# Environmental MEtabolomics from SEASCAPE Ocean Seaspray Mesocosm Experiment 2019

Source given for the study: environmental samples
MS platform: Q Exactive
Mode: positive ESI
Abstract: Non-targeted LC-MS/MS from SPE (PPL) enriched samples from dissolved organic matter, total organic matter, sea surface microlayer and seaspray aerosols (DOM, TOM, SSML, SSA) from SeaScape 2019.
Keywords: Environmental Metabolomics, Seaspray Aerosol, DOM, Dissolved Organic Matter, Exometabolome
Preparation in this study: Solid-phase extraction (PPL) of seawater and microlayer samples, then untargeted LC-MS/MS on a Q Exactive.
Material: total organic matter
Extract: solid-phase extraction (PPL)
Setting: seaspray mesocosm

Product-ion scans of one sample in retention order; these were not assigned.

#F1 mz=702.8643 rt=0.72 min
{"peaks": [[90.9765, 34], [158.9641, 71], [226.9516, 100]]}

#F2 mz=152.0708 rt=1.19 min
{"peaks": [[82.0651, 1], [83.0489, 1], [96.0443, 1], [96.0806, 1], [106.0650, 1], [110.0600, 8], [124.0385, 1], [124.0757, 8], [134.0598, 3], [152.0720, 100]]}

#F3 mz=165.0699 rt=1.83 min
{"peaks": [[91.0538, 1], [95.0852, 1], [105.0338, 1], [105.0696, 1], [109.0647, 1], [119.0489, 1], [119.0857, 2], [123.0437, 1], [123.0804, 2], [137.0604, 2], [137.0964, 2], [147.0441, 1], [147.0814, 2], [165.0699, 100]]}

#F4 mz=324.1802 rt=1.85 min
{"peaks": [[191.1069, 13], [220.0957, 18], [261.1229, 21], [262.1068, 27], [263.1392, 15], [265.1201, 13], [279.0973, 16], [279.1346, 41], [280.1181, 19], [289.1204, 35], [293.1156, 14], [307.0943, 18], [307.1303, 100], [308.1143, 18]]}

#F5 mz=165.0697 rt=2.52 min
{"peaks": [[81.0695, 1], [91.0540, 1], [95.0489, 1], [105.0698, 1], [109.0646, 1], [109.1012, 1], [119.0488, 1], [119.0852, 2], [123.0437, 1], [123.0805, 2], [137.0597, 2], [137.0958, 2], [147.0811, 2], [165.0697, 100]]}

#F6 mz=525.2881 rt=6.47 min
{"peaks": [[524.2836, 3], [525.1896, 5], [525.2261, 11], [525.3040, 100], [525.3860, 3]]}

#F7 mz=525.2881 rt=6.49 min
{"peaks": [[525.1901, 5], [525.2271, 12], [525.3057, 100], [525.3862, 3]]}

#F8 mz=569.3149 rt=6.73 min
{"peaks": [[568.2951, 3], [569.2462, 13], [569.3339, 100]]}

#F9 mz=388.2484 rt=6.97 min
{"peaks": [[112.1119, 1], [146.0965, 3], [215.1666, 1], [326.2845, 1], [370.2744, 1], [388.2531, 100]]}

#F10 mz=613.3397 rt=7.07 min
{"peaks": [[527.3079, 100]]}

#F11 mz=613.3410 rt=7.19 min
{"peaks": [[104.1070, 100]]}

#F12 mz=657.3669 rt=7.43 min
{"peaks": [[184.4692, 100]]}

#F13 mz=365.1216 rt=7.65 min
{"peaks": [[157.1007, 5], [203.1052, 5], [227.1072, 7], [245.1156, 7], [259.1075, 8], [259.1330, 8], [287.1288, 6], [291.1343, 6], [301.1447, 7], [305.1093, 6], [305.1483, 7], [319.1562, 7], [333.1456, 13], [365.1233, 100]]}

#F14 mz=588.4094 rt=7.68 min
{"peaks": [[104.1075, 100], [184.0743, 40], [251.1435, 38]]}

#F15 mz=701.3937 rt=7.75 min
{"peaks": [[206.4745, 100]]}

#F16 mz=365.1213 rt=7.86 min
{"peaks": [[164.0707, 6], [189.0908, 6], [227.1077, 6], [231.1021, 6], [241.1222, 8], [245.1159, 8], [259.1318, 7], [273.1103, 8], [301.1460, 6], [305.1469, 8], [319.1590, 7], [333.1463, 8], [347.1579, 7], [365.1241, 100]]}

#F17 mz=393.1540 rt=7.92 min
{"peaks": [[197.1318, 15], [241.1214, 16], [245.1163, 17], [255.1018, 18], [269.1179, 15], [283.1334, 15], [287.1252, 22], [315.1226, 25], [329.1427, 16], [333.1395, 19], [347.1487, 20], [361.1399, 22], [375.1443, 23], [393.1569, 100]]}

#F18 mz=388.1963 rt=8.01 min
{"peaks": [[112.1126, 51], [135.0807, 33], [147.1173, 35], [149.0232, 41], [151.0745, 38], [193.0495, 38], [281.1039, 63], [314.1454, 35], [326.2838, 79], [328.1224, 45], [342.1753, 50], [370.2750, 100]]}

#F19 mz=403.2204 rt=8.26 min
{"peaks": [[140.0332, 1], [173.0972, 1], [215.1064, 1], [235.1153, 1], [269.1187, 1], [283.1326, 1], [286.1777, 30], [287.1094, 1], [325.1169, 1], [343.1282, 11], [371.1222, 1], [385.1366, 1], [385.1708, 1], [403.2211, 100]]}

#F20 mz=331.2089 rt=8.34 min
{"peaks": [[114.0913, 1], [229.1826, 3], [230.1865, 1], [331.2133, 100]]}

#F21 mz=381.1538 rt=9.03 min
{"peaks": [[107.0860, 9], [109.0651, 9], [114.0917, 9], [131.1181, 9], [173.0965, 10], [201.0920, 10], [215.1078, 10], [243.1009, 18], [257.1183, 11], [275.1292, 9], [285.1146, 10], [345.0549, 10], [349.1366, 13], [381.1495, 100]]}

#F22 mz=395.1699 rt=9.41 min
{"peaks": [[121.0646, 16], [189.0905, 19], [199.1117, 16], [203.1067, 17], [215.0697, 17], [215.1066, 21], [227.1060, 16], [229.1217, 16], [299.1297, 20], [317.1409, 18], [335.1148, 16], [363.1572, 22], [363.2672, 18], [395.1674, 100]]}

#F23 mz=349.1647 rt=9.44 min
{"peaks": [[187.1116, 82], [189.0912, 75], [215.1077, 80], [229.1214, 97], [243.1023, 87], [243.1373, 91], [257.1166, 75], [271.1314, 78], [275.1303, 76], [285.1486, 86], [289.1112, 71], [289.1415, 71], [303.1624, 83], [331.1577, 100]]}

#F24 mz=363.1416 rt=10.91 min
{"peaks": [[107.0855, 7], [215.1070, 9], [225.0918, 7], [229.1207, 7], [243.1008, 9], [243.1379, 8], [257.1168, 7], [257.1530, 7], [285.1474, 11], [299.1666, 8], [303.1281, 8], [303.1625, 11], [345.1735, 8], [363.1463, 100]]}

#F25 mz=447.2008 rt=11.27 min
{"peaks": [[161.0960, 88], [197.0811, 100]]}

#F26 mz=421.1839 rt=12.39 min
{"peaks": [[69.0699, 2], [119.0863, 2], [149.0235, 14], [161.0963, 2], [193.0498, 22], [207.0661, 3], [217.0856, 6], [229.1230, 2], [261.1113, 5], [305.0663, 11], [305.1022, 48], [306.1033, 4], [329.1435, 2], [421.1858, 100]]}

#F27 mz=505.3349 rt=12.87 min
{"peaks": [[505.2419, 5], [505.2761, 10], [505.3350, 100], [505.4271, 3]]}

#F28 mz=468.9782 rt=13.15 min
{"peaks": [[169.0133, 25], [174.0676, 58], [175.0755, 19], [186.0160, 11], [187.0232, 2], [209.0441, 2], [300.9720, 5], [324.0630, 3], [325.0697, 2], [326.9514, 6], [327.0497, 3], [341.0660, 2], [342.0728, 2], [468.9781, 100]]}

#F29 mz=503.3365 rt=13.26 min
{"peaks": [[133.1010, 43], [173.1332, 47], [175.1484, 51], [189.1640, 62], [217.1592, 58], [231.1382, 48], [249.1485, 47], [267.1584, 87], [421.3093, 42], [437.3055, 63], [439.3216, 48], [449.3052, 50], [457.3332, 46], [467.3164, 100]]}

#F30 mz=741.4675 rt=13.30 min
{"peaks": [[69.8896, 8], [83.0352, 7], [101.9820, 8], [117.0915, 7], [135.0804, 8], [138.9071, 8], [159.8107, 8], [240.9167, 8], [249.0426, 10], [326.8907, 9], [329.2524, 9], [559.4899, 8], [663.4665, 35], [681.4804, 100]]}

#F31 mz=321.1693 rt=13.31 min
{"peaks": [[107.0854, 51], [145.1007, 42], [153.0549, 48], [173.0957, 40], [187.1123, 57], [201.0909, 57], [201.1267, 45], [215.1055, 41], [215.1420, 55], [229.1222, 54], [233.1505, 46], [243.1369, 62], [261.1484, 73], [321.1683, 100]]}

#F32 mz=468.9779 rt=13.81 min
{"peaks": [[169.0132, 21], [174.0676, 45], [175.0755, 15], [186.0160, 10], [209.0449, 1], [296.0685, 1], [300.9720, 5], [324.0636, 3], [325.0720, 1], [326.9518, 5], [327.0500, 2], [341.0656, 2], [342.0735, 2], [468.9781, 100]]}

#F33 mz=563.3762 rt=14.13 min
{"peaks": [[184.0731, 100], [193.0500, 50]]}

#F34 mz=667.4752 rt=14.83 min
{"peaks": [[86.9785, 16], [87.9001, 16], [145.0872, 16], [173.0967, 23], [209.0786, 71], [230.0874, 18], [296.0131, 18], [316.0630, 16], [334.8473, 18], [463.3762, 100], [539.8650, 17], [553.4260, 32], [622.0210, 16], [649.4919, 97]]}

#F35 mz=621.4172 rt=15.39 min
{"peaks": [[193.0497, 100]]}

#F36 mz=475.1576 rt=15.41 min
{"peaks": [[69.0699, 79], [95.0857, 71], [119.0858, 79], [133.1012, 100], [135.0806, 94], [135.1175, 73], [149.0964, 69], [159.1166, 83], [189.0910, 70], [191.1440, 78], [199.0967, 99], [227.1443, 76], [229.1601, 72], [243.1383, 72]]}

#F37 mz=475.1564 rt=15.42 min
{"peaks": [[107.0851, 4], [109.1008, 8], [113.0231, 6], [119.0848, 4], [121.1008, 5], [133.1008, 5], [159.1162, 5], [189.1268, 4], [193.0496, 4], [199.0959, 7], [475.1544, 100]]}

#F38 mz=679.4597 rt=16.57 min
{"peaks": [[679.3765, 20], [679.4937, 100]]}

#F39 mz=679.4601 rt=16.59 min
{"peaks": [[206.4804, 100]]}

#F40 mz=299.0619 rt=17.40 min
{"peaks": [[71.0850, 62], [85.1007, 52], [95.0851, 86], [171.1158, 52], [183.1157, 65], [197.1320, 67], [211.1113, 58], [225.1270, 100], [239.1063, 61], [239.1430, 81], [239.1796, 69], [257.1541, 54], [281.1918, 98], [282.1433, 69]]}

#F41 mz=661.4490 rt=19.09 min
{"peaks": [[184.0729, 89], [619.4266, 100], [620.4299, 52]]}

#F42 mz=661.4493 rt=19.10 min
{"peaks": [[184.0736, 33], [619.4276, 100], [620.4289, 26]]}

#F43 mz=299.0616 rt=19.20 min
{"peaks": [[95.0853, 90], [122.0711, 70], [143.0848, 56], [149.0594, 59], [211.1114, 61], [225.1273, 99], [225.1640, 61], [239.1069, 67], [239.1427, 100], [239.1798, 64], [253.1931, 67], [271.2065, 68], [281.1912, 92], [282.1443, 88]]}

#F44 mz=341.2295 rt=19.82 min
{"peaks": [[81.0698, 1], [91.0577, 1], [101.0596, 1], [109.1016, 1], [113.9815, 1], [123.1171, 1], [133.1012, 1], [151.1463, 1], [193.0507, 1], [281.1922, 1], [341.2336, 100]]}

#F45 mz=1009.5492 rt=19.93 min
{"peaks": [[59.0454, 66], [62.0685, 71], [66.9026, 61], [133.9437, 77], [149.0210, 60], [264.9413, 69], [269.0591, 82], [379.3439, 67], [481.7484, 72], [631.3569, 100], [715.1102, 65], [849.5908, 71], [946.4885, 68], [949.6830, 95]]}

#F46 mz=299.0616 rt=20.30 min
{"peaks": [[81.0696, 77], [95.0856, 87], [97.1013, 65], [143.0853, 67], [145.1013, 79], [187.1117, 68], [197.1320, 100], [211.1475, 96], [215.1066, 68], [225.1279, 70], [239.1061, 71], [253.1949, 72], [281.1908, 71], [288.0005, 74]]}

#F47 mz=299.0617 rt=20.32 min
{"peaks": [[95.0851, 83], [105.0695, 90], [109.1017, 96], [122.0716, 97], [145.1011, 98], [159.0797, 81], [169.1011, 88], [183.1168, 82], [225.1270, 96], [239.1429, 79], [253.1960, 100], [279.0800, 76], [281.1566, 83], [281.1909, 77]]}

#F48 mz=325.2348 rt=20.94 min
{"peaks": [[81.0702, 10], [95.0857, 12], [109.1012, 15], [135.1170, 11], [209.1182, 17], [237.1122, 12], [294.1447, 12], [307.2089, 15], [310.1349, 15], [325.2341, 100]]}

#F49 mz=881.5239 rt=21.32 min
{"peaks": [[111.0807, 5], [121.1017, 9], [125.0209, 5], [167.1063, 8], [207.0997, 7], [265.1788, 6], [309.1674, 100], [383.2086, 7], [391.2159, 5], [411.1990, 32], [419.2396, 9], [493.2769, 34], [521.3206, 7], [595.3666, 21]]}

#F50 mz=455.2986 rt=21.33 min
{"peaks": [[69.0695, 10], [81.0694, 11], [83.0851, 12], [95.0852, 12], [97.1006, 8], [107.0848, 8], [109.1009, 14], [111.0801, 11], [121.1007, 8], [123.1167, 10], [135.1162, 11], [147.1164, 8], [159.1162, 8], [455.3053, 100]]}

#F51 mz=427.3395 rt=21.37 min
{"peaks": [[81.0697, 1], [95.0852, 1], [97.1006, 1], [109.1008, 1], [115.0389, 1], [119.0853, 1], [133.1009, 1], [147.1171, 1], [149.1322, 1], [159.1162, 1], [173.0947, 1], [349.2923, 1], [409.3148, 1], [427.3399, 100]]}

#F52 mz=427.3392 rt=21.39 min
{"peaks": [[69.0694, 3], [81.0694, 3], [95.0851, 2], [99.0801, 3], [109.1005, 4], [121.1007, 3], [133.1004, 2], [135.1164, 3], [157.1011, 2], [159.1161, 3], [241.1591, 2], [349.2917, 2], [353.2869, 3], [427.3400, 100]]}

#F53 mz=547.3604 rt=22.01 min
{"peaks": [[433.2395, 22], [434.2495, 4], [445.2097, 3], [446.2073, 8], [460.2253, 57], [461.1511, 4], [461.2336, 100], [462.2365, 12], [473.2370, 7], [473.3341, 4], [474.2423, 8], [488.2649, 4], [519.2764, 14], [532.2632, 5]]}

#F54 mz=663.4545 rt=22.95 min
{"peaks": [[327.0771, 4], [383.1411, 27], [439.1242, 4], [439.1536, 3], [439.2036, 78], [440.2140, 3], [495.1755, 4], [495.2057, 7], [495.2661, 100], [496.2832, 2], [551.3309, 5]]}

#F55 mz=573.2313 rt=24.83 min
{"peaks": [[62.8886, 2], [119.8804, 2], [168.9550, 3], [198.9640, 13], [270.9857, 100], [288.9966, 11], [345.0222, 22]]}

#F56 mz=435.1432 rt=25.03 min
{"peaks": [[91.0540, 6], [209.0265, 4], [269.1003, 4], [349.0548, 4], [351.0710, 8], [367.0659, 10], [369.0821, 28], [379.0920, 5], [387.0926, 9], [389.1075, 17], [392.1031, 5], [407.1186, 100], [412.1234, 21], [430.1345, 18]]}
